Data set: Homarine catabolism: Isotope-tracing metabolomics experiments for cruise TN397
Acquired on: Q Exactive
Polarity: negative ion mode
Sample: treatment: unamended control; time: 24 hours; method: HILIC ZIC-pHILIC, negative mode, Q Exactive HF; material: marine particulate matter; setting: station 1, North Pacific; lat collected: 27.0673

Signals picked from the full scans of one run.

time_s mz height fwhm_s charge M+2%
1060 162.0665 1.6e5 6 - -
1060 144.0558 1.2e5 7 - -
1060 177.0776 1.1e5 5 - -
1060 84.0192 1.1e5 7 - -
1060 173.0461 8.7e4 7 - -
1060 76.0028 6.5e4 7 - -
1060 184.0621 6.2e4 13 - -
1060 133.0591 4.9e4 18 - -
1060 115.0138 4.2e4 7 - -
1062 137.9397 9.3e4 72 - -
1062 61.0260 6.0e4 9 - -
1063 61.1152 1.9e5 7 - -
1064 214.0810 9.6e4 7 - -
1064 61.0099 4.1e4 8 - -
1065 256.9466 5.0e4 44 - -
1066 174.9405 4.5e4 10 - -
1067 94.0368 4.2e4 50 - -
1068 165.0403 4.1e4 17 - -
1069 61.0270 8.8e4 23 - -
1069 143.0705 4.5e4 14 - -
1074 61.1153 2.0e5 15 - -
1075 122.0349 3.4e5 8 - -
1075 121.0397 1.6e5 22 - -
1075 76.9868 1.5e5 9 - -
1075 187.0620 8.0e4 20 - -
1075 135.0303 5.5e4 25 - -
1075 94.0400 4.6e4 18 - -
1076 99.0440 4.7e4 22 - -
1077 116.0788 4.7e4 47 - -
1078 192.9719 7.4e4 39 - -
1078 61.0013 2.7e5 7 - -
1078 61.0043 6.1e4 23 - -
1079 107.0240 2.9e5 19 - -
1079 107.0433 2.6e5 19 - -
1079 171.0669 2.3e5 14 - -
1079 147.0667 2.3e5 16 - -
1079 175.0619 2.1e5 15 - -
1079 125.0345 1.8e5 5 - -
1079 138.0663 1.6e5 19 - -
1079 186.0779 1.4e5 15 - -
